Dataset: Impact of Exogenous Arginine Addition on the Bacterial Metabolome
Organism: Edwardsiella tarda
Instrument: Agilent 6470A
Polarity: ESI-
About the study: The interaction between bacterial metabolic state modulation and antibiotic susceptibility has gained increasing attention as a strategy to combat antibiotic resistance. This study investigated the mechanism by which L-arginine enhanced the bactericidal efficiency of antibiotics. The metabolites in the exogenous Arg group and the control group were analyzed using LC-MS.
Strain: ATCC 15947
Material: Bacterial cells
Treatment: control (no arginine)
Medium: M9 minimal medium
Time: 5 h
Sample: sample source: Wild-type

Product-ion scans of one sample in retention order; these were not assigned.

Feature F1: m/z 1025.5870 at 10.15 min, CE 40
mzs = np.array([78.9578, 96.9682, 152.9947, 220.8416, 267.2325, 268.2364, 560.2987, 1025.5861])
intensities = np.array([634, 57, 1000, 37, 668, 47, 265, 327])

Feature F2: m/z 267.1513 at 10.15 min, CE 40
mzs = np.array([218.2163])
intensities = np.array([1000])

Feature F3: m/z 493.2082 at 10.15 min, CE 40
mzs = np.array([78.9578, 140.0105, 196.0371, 267.2328, 295.2640, 296.2673])
intensities = np.array([188, 55, 90, 44, 408, 1000])

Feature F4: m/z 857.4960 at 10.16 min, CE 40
mzs = np.array([78.9577, 98.8880, 143.0691, 152.9943, 167.0112, 224.7761, 224.7978, 253.2176, 267.2326, 421.2351, 435.2513, 522.2408, 653.9719])
intensities = np.array([520, 106, 118, 512, 115, 145, 165, 1000, 995, 984, 707, 134, 114])

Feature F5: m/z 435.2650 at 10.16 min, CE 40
mzs = np.array([78.9578, 110.9840, 167.0104, 267.2330, 268.2362])
intensities = np.array([86, 64, 98, 1000, 50])

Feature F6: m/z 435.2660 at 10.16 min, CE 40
mzs = np.array([78.9578, 110.9840, 167.0105, 267.2336, 268.2363])
intensities = np.array([90, 72, 97, 1000, 46])

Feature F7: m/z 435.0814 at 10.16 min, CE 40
mzs = np.array([78.9578, 110.9839, 167.0105, 267.2329])
intensities = np.array([108, 73, 101, 1000])

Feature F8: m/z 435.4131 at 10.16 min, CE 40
mzs = np.array([78.9578, 110.9840, 167.0105, 267.2330, 268.2362])
intensities = np.array([96, 73, 98, 1000, 58])

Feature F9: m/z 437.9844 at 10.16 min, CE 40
mzs = np.array([78.9577, 80.9620, 110.9841, 112.9882, 167.0105, 168.0137, 169.0151, 267.2329, 268.2362, 269.2393, 270.2423])
intensities = np.array([162, 31, 102, 32, 93, 36, 58, 519, 530, 1000, 111])

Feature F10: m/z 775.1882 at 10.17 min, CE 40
mzs = np.array([78.9577, 110.9837, 112.9843, 167.0104, 180.9722, 218.0841, 218.1107, 248.9591, 267.2328, 267.2652, 435.2513, 503.2379, 536.4944, 571.2310])
intensities = np.array([93, 50, 519, 169, 47, 98, 339, 52, 1000, 77, 215, 324, 39, 42])

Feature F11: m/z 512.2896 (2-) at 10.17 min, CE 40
mzs = np.array([78.9577, 152.9946, 267.2326, 268.2372, 295.6790, 303.4326, 303.4653, 368.3588, 512.2885, 603.3486, 757.3354, 758.3427])
intensities = np.array([102, 264, 1000, 73, 34, 40, 40, 31, 211, 41, 126, 32])

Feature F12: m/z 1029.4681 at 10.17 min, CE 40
mzs = np.array([78.9578, 110.9838, 167.0104, 267.2328, 268.2360, 435.2512, 503.2383, 893.4965])
intensities = np.array([121, 75, 122, 1000, 36, 440, 256, 62])

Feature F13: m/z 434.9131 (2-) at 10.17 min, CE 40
mzs = np.array([78.9578, 110.9839, 167.0104, 267.2329])
intensities = np.array([52, 59, 91, 1000])

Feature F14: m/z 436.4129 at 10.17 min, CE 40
mzs = np.array([78.9578, 110.9839, 167.0104, 267.2328, 268.2364, 269.2392])
intensities = np.array([120, 86, 100, 265, 1000, 39])

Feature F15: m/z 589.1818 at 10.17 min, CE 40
mzs = np.array([78.9576, 100.9324, 112.9843, 115.9194, 130.9429, 152.9956, 180.9723, 248.9600, 250.9411, 316.9468])
intensities = np.array([35, 242, 1000, 818, 698, 36, 176, 515, 59, 207])

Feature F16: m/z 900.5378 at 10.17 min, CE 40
mzs = np.array([78.9578, 92.0042, 112.9845, 159.1126, 179.1726, 196.0372, 207.2050, 267.2328, 295.2624, 326.9336, 435.2510, 464.2787, 694.9989, 896.9706])
intensities = np.array([129, 38, 60, 45, 43, 52, 37, 1000, 44, 45, 167, 529, 71, 53])

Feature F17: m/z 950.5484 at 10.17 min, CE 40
mzs = np.array([78.9578, 110.9836, 140.0103, 167.0102, 196.0373, 255.2318, 267.2327, 268.2360, 295.2639, 296.2679, 435.2509, 492.3089, 493.3138, 950.5504])
intensities = np.array([283, 74, 51, 74, 91, 48, 658, 48, 1000, 52, 385, 744, 42, 141])

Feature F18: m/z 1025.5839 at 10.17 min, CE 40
mzs = np.array([78.9578, 96.9684, 152.9947, 218.0840, 218.1107, 267.2326, 560.2997, 561.3033, 603.3417, 1025.5850])
intensities = np.array([674, 71, 1000, 36, 149, 680, 244, 31, 30, 324])

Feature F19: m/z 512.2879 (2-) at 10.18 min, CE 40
mzs = np.array([78.9579, 152.9946, 218.0682, 218.1080, 224.7814, 267.2326, 267.2654, 268.2366, 354.8360, 512.2881, 603.3444, 757.3516])
intensities = np.array([121, 314, 88, 110, 31, 1000, 50, 98, 30, 193, 60, 93])

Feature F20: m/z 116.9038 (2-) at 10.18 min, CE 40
mzs = np.array([99.9246, 100.9247, 116.9075])
intensities = np.array([1000, 215, 101])

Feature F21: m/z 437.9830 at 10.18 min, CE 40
mzs = np.array([78.9578, 110.9840, 112.9885, 167.0103, 168.0144, 169.0147, 267.2327, 268.2362, 269.2391, 270.2418])
intensities = np.array([174, 106, 38, 81, 46, 65, 531, 536, 1000, 101])

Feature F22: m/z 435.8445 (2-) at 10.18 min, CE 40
mzs = np.array([78.9577, 110.9839, 167.0103, 267.2328, 268.2361])
intensities = np.array([87, 77, 112, 1000, 100])

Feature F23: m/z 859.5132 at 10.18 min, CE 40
mzs = np.array([78.9578, 110.9840, 167.0107, 219.2182, 219.2443, 227.2007, 255.2327, 255.2630, 267.2326, 372.9193, 423.2516, 435.2507, 436.2571, 530.4911])
intensities = np.array([120, 135, 140, 86, 172, 43, 1000, 43, 843, 44, 555, 650, 37, 33])

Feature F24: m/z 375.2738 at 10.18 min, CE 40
mzs = np.array([102.9554, 144.0158, 219.2174, 219.2587, 224.7742, 224.7958])
intensities = np.array([1000, 140, 392, 125, 168, 179])

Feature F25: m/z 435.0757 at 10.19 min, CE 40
mzs = np.array([78.9578, 110.9840, 167.0104, 267.2329])
intensities = np.array([88, 68, 86, 1000])

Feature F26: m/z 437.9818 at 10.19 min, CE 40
mzs = np.array([78.9577, 80.9619, 110.9838, 112.9880, 167.0104, 168.0139, 169.0150, 218.0566, 267.2328, 268.2363, 269.2391, 270.2419])
intensities = np.array([176, 35, 113, 35, 103, 40, 57, 63, 504, 526, 1000, 99])

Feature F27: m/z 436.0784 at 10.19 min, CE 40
mzs = np.array([78.9578, 110.9839, 167.0104, 185.0211, 267.2331, 268.2363])
intensities = np.array([101, 81, 122, 36, 1000, 632])

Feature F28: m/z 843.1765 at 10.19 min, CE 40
mzs = np.array([78.9578, 110.9841, 112.9844, 167.0102, 180.9719, 248.9602, 267.2325, 435.2507, 503.2368, 571.2241, 583.3742, 593.2163, 694.1592, 761.3185])
intensities = np.array([160, 97, 843, 192, 111, 227, 1000, 277, 464, 99, 62, 109, 69, 74])

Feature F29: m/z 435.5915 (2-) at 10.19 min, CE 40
mzs = np.array([78.9577, 110.9840, 167.0105, 267.2329, 268.2362])
intensities = np.array([85, 72, 99, 1000, 103])

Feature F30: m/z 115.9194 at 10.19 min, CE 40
mzs = np.array([99.9246, 100.9246, 115.9197])
intensities = np.array([276, 12, 1000])
